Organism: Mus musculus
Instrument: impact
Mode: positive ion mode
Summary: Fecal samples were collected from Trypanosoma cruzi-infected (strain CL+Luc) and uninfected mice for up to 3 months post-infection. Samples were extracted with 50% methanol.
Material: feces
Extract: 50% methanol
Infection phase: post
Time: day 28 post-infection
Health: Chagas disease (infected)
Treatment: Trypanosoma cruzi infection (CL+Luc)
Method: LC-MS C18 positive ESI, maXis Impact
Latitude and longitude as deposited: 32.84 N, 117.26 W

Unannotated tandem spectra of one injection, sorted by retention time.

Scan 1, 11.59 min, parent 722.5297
peak_mz,I(rel)
720.8271,99
679.4609,78
621.4197,72
583.3936,32
563.3775,57
554.3739,46
525.8551,35
525.3529,67
505.3358,79
496.8363,46
496.3327,78
467.8125,42
467.3111,100
447.2949,78
438.7918,44
438.2915,99
409.7717,34
409.2695,82
389.2530,59
380.2495,61
175.1363,43
117.0960,47

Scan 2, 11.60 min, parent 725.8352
peak_mz,I(rel)
725.8351,100
706.4883,4
706.1522,3
679.4631,7
621.4194,6
563.3779,5
554.3756,4
525.3547,6
505.3366,6
496.8339,4
496.3331,7
467.8148,4
467.3115,8
447.2955,7
438.7927,4
438.2907,8
409.7724,4
409.2697,6
389.2537,5
380.2499,5
175.1367,4
117.0954,4

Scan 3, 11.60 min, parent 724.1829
peak_mz,I(rel)
721.4980,55
721.1629,86
720.8292,58
679.4630,90
621.4218,76
563.3776,67
554.3735,47
525.3544,73
505.3372,77
496.8353,48
496.3330,85
467.8132,43
467.3115,97
447.2955,100
438.7928,38
438.2901,98
409.7715,42
409.2703,82
389.2537,63
380.2493,53
175.1371,53
117.0955,66

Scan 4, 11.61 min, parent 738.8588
peak_mz,I(rel)
736.7428,65
723.4872,69
679.4634,73
665.4475,68
621.4225,74
563.3792,71
525.3541,64
518.3461,82
505.3364,77
496.3319,82
491.3208,65
489.3236,87
467.3114,100
460.3042,98
447.2959,94
438.2899,85
433.2799,73
431.2825,93
409.2702,89
402.2631,73
175.1373,75
117.0951,88

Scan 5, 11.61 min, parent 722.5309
peak_mz,I(rel)
720.8302,51
679.4613,77
621.4203,71
583.3948,35
563.3783,66
554.3743,47
525.8541,35
525.3549,68
505.3371,70
496.8347,47
496.3325,81
467.8146,49
467.3121,100
447.2950,89
438.7922,44
438.2913,100
409.7724,39
409.2697,85
389.2532,67
380.2494,52
175.1373,48
117.0955,53

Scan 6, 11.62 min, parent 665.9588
peak_mz,I(rel)
665.9584,100
664.4391,45
663.6969,67
663.4457,92
612.4144,43
584.3865,43
577.3777,44
555.3718,42
541.3499,48
519.3349,42
511.3358,59
497.3249,41
489.3202,39
482.3170,43
467.3057,42
438.2910,50
417.2625,45
389.2513,40
388.2460,54
226.9543,48
117.0950,44
99.0833,41

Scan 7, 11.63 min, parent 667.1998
peak_mz,I(rel)
667.1981,100
663.9408,3
577.3757,3
562.3683,3
554.3715,3
540.3538,3
533.3474,3
525.3504,4
496.3346,5
475.3042,3
467.3112,4
447.2913,4
438.2896,4
424.2749,3
417.2645,3
402.2612,3
389.2438,4
380.2471,4
226.9561,3
177.1159,3
175.1374,4
117.0955,3

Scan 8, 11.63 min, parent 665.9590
peak_mz,I(rel)
665.9559,56
663.9483,74
663.6923,100
663.4468,90
621.4100,76
585.3779,56
554.3777,56
541.3514,76
526.3484,73
525.3538,72
505.3334,57
497.3273,63
496.3367,82
489.3324,66
475.3101,73
467.3151,57
438.2935,76
175.1366,73
158.9687,57
157.1277,56
133.0906,95
117.0946,100

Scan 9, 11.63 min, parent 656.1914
peak_mz,I(rel)
656.1934,100
653.1937,4
652.9374,4
652.6813,4
621.4157,3
606.3975,3
548.3549,3
540.8554,3
540.3550,3
533.3535,4
525.3513,3
511.3421,3
504.3289,3
475.3116,4
468.3109,3
467.3114,3
424.2733,3
417.2634,2
175.1380,3
157.1282,3
133.0904,3
117.0960,3

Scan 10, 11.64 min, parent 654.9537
peak_mz,I(rel)
653.4421,62
652.9398,98
652.6837,100
652.4328,86
651.4314,47
584.3858,44
569.3861,39
548.3583,49
533.3539,43
525.3539,53
519.3355,39
511.3402,49
505.3346,40
475.3024,37
467.3120,50
460.3051,41
431.2806,45
424.2780,42
381.2401,42
157.1270,37
133.0903,37
117.0966,54

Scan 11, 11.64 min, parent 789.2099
peak_mz,I(rel)
789.2090,100
740.5109,6
740.1760,5
737.5032,3
621.4188,3
563.3799,3
533.3520,4
525.3520,3
505.3378,4
504.3307,3
496.3308,3
475.3095,5
467.3136,4
447.2958,3
446.2912,4
438.2914,3
417.2700,4
409.2717,5
175.1354,3
157.1262,3
117.0951,4
99.0849,4

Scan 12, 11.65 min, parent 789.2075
peak_mz,I(rel)
789.2087,100
740.5113,4
740.1731,3
737.5042,3
679.4653,3
562.3703,3
533.3486,3
505.3356,3
504.3279,3
496.3338,3
475.3082,4
467.3130,4
447.2934,3
446.2881,4
438.2896,4
417.2682,3
409.2707,3
388.2469,3
175.1370,3
157.1273,3
117.0957,5
99.0845,3

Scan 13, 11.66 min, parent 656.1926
peak_mz,I(rel)
656.1936,100
653.1881,2
652.6861,4
621.4045,2
606.3996,3
584.3915,3
570.3762,3
563.3776,3
548.3657,2
533.3525,2
519.3302,4
497.3215,3
490.3182,3
489.3250,3
467.3118,3
461.2976,3
447.2934,4
431.2785,3
424.2775,3
409.2748,2
374.2348,2
117.0952,4

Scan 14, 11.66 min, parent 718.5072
peak_mz,I(rel)
714.9787,45
679.4620,74
621.4199,70
563.3777,61
554.3740,40
525.3538,50
505.3362,88
496.3336,79
467.8151,33
467.3119,80
447.2947,100
438.7936,30
438.2915,81
409.2702,63
389.2532,70
380.2489,51
313.2025,29
233.1788,44
186.1280,38
175.1365,69
157.1256,33
117.0953,79

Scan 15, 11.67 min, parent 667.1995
peak_mz,I(rel)
667.1987,100
625.3781,3
583.3890,4
567.3428,3
554.3715,5
525.8535,3
525.3491,4
496.3318,5
489.3244,3
467.8185,3
460.3056,3
447.2915,4
438.2908,4
425.2637,3
424.2779,3
409.2706,4
371.2414,3
226.9544,4
175.1369,4
158.9686,3
117.0956,4
99.0856,3

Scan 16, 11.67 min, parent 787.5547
peak_mz,I(rel)
784.5358,60
740.8438,68
740.5088,93
740.1750,78
737.5028,62
679.4585,73
563.3810,64
562.3704,60
533.3530,89
505.3378,68
504.3311,80
496.3354,59
475.3080,72
467.3090,69
447.2935,70
446.2881,61
438.2912,70
388.2454,64
186.1288,60
175.1373,100
157.1269,60
117.0954,99

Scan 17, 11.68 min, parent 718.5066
peak_mz,I(rel)
679.4620,69
621.4183,82
563.3776,69
554.3745,43
525.3530,56
505.3367,84
496.8345,32
496.3329,72
467.3108,78
447.2939,100
438.7910,32
438.2907,88
409.2696,83
389.2537,77
380.2483,54
313.2020,36
233.1781,37
186.1278,31
175.1367,69
117.0952,78
115.0794,31
99.0843,30

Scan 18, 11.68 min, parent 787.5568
peak_mz,I(rel)
753.4992,77
740.8422,70
740.5132,98
740.1773,82
737.4984,74
679.4595,72
563.3791,76
562.3687,75
533.3516,99
505.3369,85
504.3260,88
496.3348,77
475.3074,93
467.3126,68
447.2951,96
446.2875,100
438.2932,69
417.2679,72
389.2556,72
233.1798,68
175.1362,87
117.0953,99

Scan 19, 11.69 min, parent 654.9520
peak_mz,I(rel)
652.9414,61
652.6849,100
651.4294,77
621.4137,89
533.3469,67
525.3492,70
511.3351,63
505.3297,77
489.3263,93
482.3197,98
467.3078,59
460.3034,68
453.2912,85
447.2914,69
438.2875,82
431.2839,88
424.2742,84
417.2705,59
349.1824,69
233.1786,69
175.1367,88
117.0964,83

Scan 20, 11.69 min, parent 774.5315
peak_mz,I(rel)
774.5328,100
737.5009,3
726.5052,4
726.1703,6
725.8351,12
725.4999,9
679.4615,3
569.3793,3
525.3535,4
511.3364,5
496.3328,4
482.3168,5
467.3084,4
453.2971,5
438.2918,4
424.2749,4
409.2690,4
395.2528,3
380.2449,4
175.1351,3
117.0945,4
99.0850,4

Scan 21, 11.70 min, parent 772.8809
peak_mz,I(rel)
770.5269,27
770.1927,43
769.8592,66
769.5231,52
737.5002,36
726.4984,36
726.1699,74
725.8366,100
725.4966,82
709.4739,28
679.4601,28
511.3378,29
496.3320,27
482.3174,41
453.2950,33
447.2975,33
438.2935,34
424.2748,34
409.2696,33
395.2563,35
175.1366,34
117.0951,44

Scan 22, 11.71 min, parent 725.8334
peak_mz,I(rel)
725.8332,100
679.4599,5
621.4194,4
563.3766,4
554.3743,3
525.8535,3
525.3531,4
505.3357,4
496.8322,3
496.3319,6
467.8127,3
467.3105,6
447.2942,5
438.7905,3
438.2894,6
409.7707,2
409.2688,5
389.2538,4
380.2478,4
186.1279,2
175.1366,2
117.0950,3

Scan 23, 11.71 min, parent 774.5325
peak_mz,I(rel)
774.5314,100
737.5029,3
726.5062,4
726.1693,7
725.8338,9
725.4959,6
709.4732,3
569.3782,3
540.3574,3
525.3548,3
511.3378,4
496.3322,3
482.3159,4
467.3117,4
453.2954,5
447.2929,3
438.2905,4
424.2746,4
395.2550,3
380.2482,3
175.1370,3
117.0952,5

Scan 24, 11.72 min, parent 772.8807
peak_mz,I(rel)
770.1912,36
769.8623,44
769.5233,39
767.5122,31
726.4993,30
726.1667,68
725.8327,100
725.4993,82
679.4618,30
540.3591,30
496.3325,31
482.3167,36
467.3129,33
453.2944,33
447.2959,41
438.2914,39
424.2751,31
409.2673,32
395.2549,36
175.1367,39
157.1247,30
117.0953,52

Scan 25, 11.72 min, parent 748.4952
peak_mz,I(rel)
746.1796,5
745.8474,12
745.5140,21
745.1813,35
744.8432,23
727.1719,6
726.8352,16
726.5025,36
726.1676,72
725.8330,100
725.4982,93

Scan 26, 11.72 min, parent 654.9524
peak_mz,I(rel)
653.4091,74
621.4127,85
583.3948,93
563.3667,74
554.3732,70
547.3647,73
525.3566,70
505.3161,83
496.8307,73
496.3340,81
489.3224,88
467.8129,81
467.3095,100
460.3014,96
447.2857,80
438.2928,84
431.2819,82
409.2675,90
389.2542,84
380.2484,77
349.1859,74
117.0957,99

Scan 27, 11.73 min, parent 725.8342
peak_mz,I(rel)
725.8347,100
679.4626,5
621.4185,4
583.3951,2
563.3784,4
554.3738,3
525.8547,3
525.3526,4
505.3368,4
496.8334,3
496.3320,6
467.8138,3
467.3123,6
447.2947,5
438.7922,3
438.2907,6
409.7722,3
409.2700,5
389.2536,4
380.2490,4
175.1370,2
117.0953,4

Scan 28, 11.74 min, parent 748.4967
peak_mz,I(rel)
746.1805,6
745.8499,14
745.5152,26
745.1809,37
744.8466,30
727.1718,5
726.8355,13
726.5034,36
726.1692,68
725.8345,100
725.4999,88

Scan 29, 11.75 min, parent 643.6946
peak_mz,I(rel)
641.9292,67
641.6779,92
641.4289,100
640.9111,75
640.4165,67
554.3757,51
533.3460,56
526.3445,55
518.3511,80
505.3396,50
496.3341,65
489.3260,51
482.3096,52
468.3102,52
467.3132,76
460.3056,54
447.3022,57
431.2845,76
424.2766,50
396.2487,62
380.2466,64
89.0640,50

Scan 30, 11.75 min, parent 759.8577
peak_mz,I(rel)
759.8581,100
741.1794,5
740.8423,11
740.5096,21
740.1731,17
737.5023,4
679.4594,4
621.4193,4
563.3777,3
518.3441,4
496.3309,4
491.3211,3
489.3259,5
467.3117,5
460.3051,5
447.2917,3
438.2926,4
431.2804,5
409.2728,4
402.2578,3
157.1256,3
117.0958,4

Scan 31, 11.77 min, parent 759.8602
peak_mz,I(rel)
759.8594,100
741.1776,4
740.8489,9
740.5131,13
740.1775,14
737.5048,5
679.4597,4
547.3693,5
518.3477,4
505.3349,5
496.3353,4
489.3238,5
467.3116,6
460.3076,5
447.2971,5
438.2936,4
433.2813,5
431.2852,7
409.2700,4
402.2610,4
380.2491,4
117.0957,5

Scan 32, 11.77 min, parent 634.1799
peak_mz,I(rel)
634.1788,100
632.4213,6
631.4070,8
631.1777,2
630.9254,3
630.6786,3
554.3741,3
548.3577,3
540.3597,4
533.3511,3
525.3430,3
518.3456,2
505.3305,2
496.3325,4
475.3082,3
460.3082,3
438.2943,3
402.2607,2
226.9549,10
158.9690,6
157.1277,2
90.9807,3

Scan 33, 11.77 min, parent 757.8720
peak_mz,I(rel)
756.1880,19
755.8572,30
755.5200,73
755.1875,100
754.8522,77
740.5151,41
740.1844,37
737.5007,27
679.4683,22
621.4205,21
563.3820,20
505.3365,21
489.3246,19
467.3083,21
460.3036,25
447.2939,20
438.2946,22
433.2810,19
431.2835,24
175.1379,20
157.1277,19
117.0951,34

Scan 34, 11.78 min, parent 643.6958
peak_mz,I(rel)
641.6753,56
641.4310,86
640.9139,82
640.4119,100
599.3949,46
595.3731,48
554.3719,43
548.3575,53
541.3511,52
525.3572,89
518.3536,56
512.3291,56
496.8394,48
496.3326,72
490.3181,46
489.3228,48
467.3112,67
447.2948,46
438.2910,55
431.2843,55
409.2675,67
389.2515,56

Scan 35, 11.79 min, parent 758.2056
peak_mz,I(rel)
755.8549,37
755.5189,66
755.1851,100
754.8524,78
740.5076,33
740.1748,40
737.5038,39
679.4645,37
563.3793,36
525.3557,35
518.3443,37
505.3350,36
496.3340,44
489.3273,41
467.3120,43
460.3086,33
447.2958,37
438.2922,44
433.2820,34
233.1779,34
175.1366,43
117.0958,50

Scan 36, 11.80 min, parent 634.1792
peak_mz,I(rel)
634.1798,100
632.4147,3
631.4038,5
630.6808,3
621.4193,2
563.3778,3
554.3787,3
525.3581,4
496.3365,3
467.3097,3
461.2979,3
460.3106,3
453.2961,3
439.2865,2
438.2898,4
409.2707,3
402.2637,2
395.2569,2
380.2463,3
226.9547,8
158.9682,5
117.0942,2

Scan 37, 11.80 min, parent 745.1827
peak_mz,I(rel)
745.1818,100
741.8451,5
741.5144,11
737.5044,7
726.8405,7
726.5060,16
726.1676,35
725.8365,62
725.4998,57
679.4625,6
621.4223,6
554.3759,5
525.3543,7
505.3362,6
496.3344,8
467.8113,6
467.3129,9
447.2957,7
438.2915,9
409.2718,8
380.2484,7
175.1378,5

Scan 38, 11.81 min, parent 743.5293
peak_mz,I(rel)
741.8439,5
741.5139,14
741.1791,33
740.8450,71
740.5114,100
740.1765,67
737.5070,5
726.5048,5
726.1707,12
725.8352,26
725.5005,27
679.4629,4
496.3324,5
467.3132,5
438.2888,5

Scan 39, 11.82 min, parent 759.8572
peak_mz,I(rel)
759.8583,100
740.5070,4
740.1768,3
737.5043,4
723.4877,4
679.4597,3
525.3541,3
518.3492,3
505.3368,3
496.3316,4
491.3232,3
489.3265,4
467.3123,4
460.3044,4
447.2968,4
438.2903,4
433.2803,3
431.2846,5
409.2697,4
402.2654,4
380.2490,3
117.0955,4

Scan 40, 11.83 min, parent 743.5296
peak_mz,I(rel)
741.5136,15
741.1805,34
740.8448,62
740.5096,100
740.1765,70
737.5036,8
726.1696,16
725.8333,26
725.5004,28
679.4584,6
621.4208,6
563.3765,5
554.3745,6
525.3523,7
505.3366,6
496.3329,9
467.3148,8
447.2961,8
438.2918,9
409.2710,7
389.2551,6
380.2489,5

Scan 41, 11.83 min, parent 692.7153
peak_mz,I(rel)
692.7172,100
689.7164,4
689.4563,9
689.2243,3
621.4210,3
592.3899,4
562.3733,3
526.3442,4
519.3331,3
511.3354,3
497.3190,3
496.3298,4
490.3141,4
468.3156,4
467.3122,4
453.2945,4
447.2886,4
438.2923,3
418.2634,3
409.2737,3
175.1386,4
117.0945,5

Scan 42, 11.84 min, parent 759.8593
peak_mz,I(rel)
759.8575,100
737.5046,4
723.4899,3
679.4634,3
621.4177,3
547.3633,3
525.3541,3
518.3479,4
505.3359,3
496.3332,4
489.3229,5
467.3119,4
460.3028,5
447.2946,4
438.2921,4
433.2774,3
431.2829,5
409.2704,4
402.2627,3
389.2535,3
380.2489,3
117.0952,4

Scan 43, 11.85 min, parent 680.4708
peak_mz,I(rel)
680.4692,22
678.9564,22
678.7047,43
678.4541,87
678.2068,100
677.9511,69
677.4108,92
577.3736,16
569.3785,16
548.3607,15
533.8510,15
526.3371,14
482.3158,15
468.2944,15
460.3016,16
453.2976,17
446.2868,17
438.2936,17
424.2758,15
417.2669,16
175.1359,19
117.0947,21

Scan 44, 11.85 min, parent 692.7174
peak_mz,I(rel)
692.7172,100
690.8027,3
689.4581,7
689.2109,4
679.4666,3
656.4423,3
563.3704,3
554.3789,3
511.3430,3
505.3306,3
496.3351,3
489.3253,3
467.3139,3
447.2927,3
446.2979,3
439.2795,3
432.2732,3
424.2708,3
388.2503,3
177.1176,3
157.1280,4
99.0853,3

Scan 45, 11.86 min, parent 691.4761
peak_mz,I(rel)
691.4719,93
689.4569,100
689.2136,100
688.9623,73
670.9582,51
651.4327,47
635.4174,43
591.3940,54
563.3729,44
554.8724,46
505.3378,43
497.3226,45
496.3322,44
490.3179,42
468.3056,44
467.3102,46
431.2877,43
226.9577,43
175.1370,52
117.0949,49
99.0851,41
87.0491,46

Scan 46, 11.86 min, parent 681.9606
peak_mz,I(rel)
681.9598,100
679.4444,6
678.9568,5
678.7075,7
678.4525,10
606.4052,4
591.3870,5
577.3738,4
555.3717,5
526.3436,4
519.3344,5
511.3359,6
505.3348,5
497.3262,4
490.3163,5
453.2955,5
446.2858,5
381.2346,5
175.1364,6
157.1263,4
133.0908,4
117.0945,7

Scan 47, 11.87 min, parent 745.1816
peak_mz,I(rel)
745.1821,100
737.5047,6
726.1674,6
725.8353,10
725.4995,9
679.4611,6
621.4187,5
563.3793,4
554.3740,4
525.3527,6
505.3362,5
496.8344,4
496.3330,8
467.8132,4
467.3121,8
447.2954,7
438.2906,7
409.2694,7
389.2528,5
380.2491,5
175.1369,3
117.0950,4

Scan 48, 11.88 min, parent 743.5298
peak_mz,I(rel)
741.1779,32
740.8421,53
740.5091,100
740.1754,64
737.5027,32
726.1688,18
725.8340,37
725.4997,36
679.4631,30
621.4208,25
563.3790,23
554.3737,21
525.3538,32
505.3364,26
496.3315,32
467.3102,33
447.2943,34
438.2905,35
409.2696,27
389.2535,26
380.2502,22
117.0954,23

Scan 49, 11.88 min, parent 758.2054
peak_mz,I(rel)
737.5037,70
723.4864,65
679.4580,61
665.4449,53
563.3788,64
547.3665,68
525.3558,62
518.3444,84
505.3362,66
496.3328,78
491.3206,53
489.3234,91
467.3124,91
460.3044,79
447.2955,70
438.2907,100
433.2818,64
431.2825,79
409.2691,65
402.2619,62
175.1364,61
117.0953,79

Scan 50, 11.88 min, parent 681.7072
peak_mz,I(rel)
681.7081,100
679.4573,5
678.7028,3
678.4465,4
678.2029,5
628.4172,3
599.8893,3
584.3909,3
577.3795,3
562.3777,3
555.3647,3
547.3692,3
525.3502,3
511.3349,3
454.2854,3
447.2882,4
446.2852,3
432.2712,3
417.2622,3
175.1360,3
117.0949,6
99.0846,3

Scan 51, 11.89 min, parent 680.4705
peak_mz,I(rel)
680.4734,21
678.4614,47
678.2057,69
677.9540,30
677.4116,100
628.4161,19
563.3686,16
554.3655,17
533.3548,19
490.3151,28
482.3161,20
475.3060,20
468.2989,19
446.2838,23
432.2748,15
431.2779,18
410.2553,18
381.2422,21
175.1373,19
157.1283,17
133.0902,19
117.0946,23

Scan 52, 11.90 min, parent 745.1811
peak_mz,I(rel)
745.1818,100
737.5027,6
725.8339,6
725.5009,5
679.4599,6
621.4188,5
583.3963,3
563.3761,5
554.3730,4
525.3524,6
505.3339,5
496.8326,4
496.3328,8
467.8134,4
467.3110,8
447.2943,6
438.7917,4
438.2907,8
409.2697,8
389.2529,4
380.2496,5
117.0950,4

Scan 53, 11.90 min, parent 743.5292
peak_mz,I(rel)
740.8425,55
740.5072,100
740.1758,60
737.5021,61
725.8339,31
725.4992,31
679.4600,52
621.4178,44
563.3774,39
554.3734,36
525.3541,49
505.3356,49
496.3324,59
467.8109,36
467.3107,67
447.2950,54
438.7935,33
438.2892,64
409.2703,52
389.2531,41
380.2495,38
117.0953,31

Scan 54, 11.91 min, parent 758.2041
peak_mz,I(rel)
737.5034,89
723.4850,78
679.4598,73
665.4445,62
621.4205,68
563.3752,70
547.3673,77
525.3549,65
518.3444,87
505.3353,76
496.3322,82
489.3231,90
467.3113,85
460.3013,97
447.2930,81
438.2897,100
433.2793,82
431.2812,91
409.2692,82
402.2610,66
175.1361,70
117.0950,91

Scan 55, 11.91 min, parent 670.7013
peak_mz,I(rel)
670.7008,100
668.1978,4
667.9542,3
667.7001,8
667.4470,17
667.1927,9
569.3724,4
555.3666,3
540.3615,3
533.3440,3
504.3246,4
482.3105,3
475.3076,3
446.2858,3
438.2966,3
424.2743,4
417.2654,4
410.2557,3
177.1189,3
133.0889,4
117.0946,4
87.0493,3

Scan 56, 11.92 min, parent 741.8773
peak_mz,I(rel)
740.1755,65
737.5035,79
679.4605,73
621.4189,54
583.3948,44
563.3766,48
554.3740,55
525.3522,78
505.3351,61
496.8330,42
496.3311,97
467.8136,49
467.3124,100
447.2943,74
438.7914,42
438.2904,100
409.2704,93
389.2535,61
380.2485,57
186.1287,41
175.1364,45
117.0954,54

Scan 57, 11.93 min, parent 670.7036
peak_mz,I(rel)
670.7032,100
667.7032,7
667.4438,11
667.1971,8
606.4055,3
591.3934,4
569.3775,3
548.3580,3
533.3535,4
511.3389,3
497.3283,4
496.3340,3
482.3189,3
467.3088,3
461.2889,4
453.2962,4
417.2695,3
410.2610,5
388.2434,3
157.1254,3
117.0951,3
87.0493,4

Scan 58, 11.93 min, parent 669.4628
peak_mz,I(rel)
667.7837,25
667.6982,35
667.4523,79
667.2035,100
666.9493,64
666.7016,28
666.4643,31
584.3838,31
554.8711,21
526.3451,23
511.3357,25
497.3179,20
490.3119,21
482.3158,27
467.3109,20
447.2880,21
446.2885,22
424.2746,21
417.2663,20
226.9548,33
175.1381,23
117.0950,44

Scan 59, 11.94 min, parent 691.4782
peak_mz,I(rel)
691.4709,79
689.4528,52
688.9635,39
688.4734,35
679.4595,49
671.4579,44
671.2020,53
670.9558,100
669.4089,35
583.3982,43
554.8787,41
554.3734,39
525.3508,38
505.3360,50
496.3325,64
467.3175,44
447.2953,38
438.2920,55
389.2515,54
380.2513,47
175.1376,43
117.0957,65

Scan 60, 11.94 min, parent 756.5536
peak_mz,I(rel)
737.5033,66
723.4882,52
679.4590,54
621.4215,55
547.3649,50
525.3557,63
518.3464,72
505.3386,52
496.3309,74
489.3263,80
467.3125,76
460.8056,50
460.3036,100
447.2961,52
438.2915,76
433.2783,71
431.2834,81
409.2692,59
402.2617,74
389.2536,52
175.1369,64
117.0957,68

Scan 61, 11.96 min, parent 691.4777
peak_mz,I(rel)
691.4703,87
689.4551,53
679.4633,25
671.1983,46
670.9572,100
621.4190,31
607.3873,33
583.8950,24
583.4012,34
553.3217,29
525.8525,30
525.3559,29
505.3316,35
496.3353,45
467.3117,47
447.2955,28
438.2909,46
433.2762,23
409.2678,30
226.9558,39
175.1389,27
117.0951,36

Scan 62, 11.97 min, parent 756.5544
peak_mz,I(rel)
737.5061,75
723.4894,76
679.4643,80
665.4493,66
576.3887,68
554.3792,60
547.3663,69
525.3547,81
518.3475,88
505.3375,71
496.3347,94
489.3277,100
467.3122,98
460.3048,89
447.2964,74
438.2917,93
433.2804,65
431.2830,91
409.2695,83
402.2637,91
175.1365,70
117.0953,73

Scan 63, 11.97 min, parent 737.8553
peak_mz,I(rel)
679.4627,72
621.4213,92
583.3966,41
563.3806,67
554.3739,56
525.3528,76
505.3384,85
496.3325,90
467.8138,38
467.3116,93
447.2946,100
438.2914,94
409.2726,74
389.2544,75
380.2493,73
371.2450,35
233.1788,57
186.1285,45
175.1373,71
157.1254,49
117.0951,72
99.0851,37
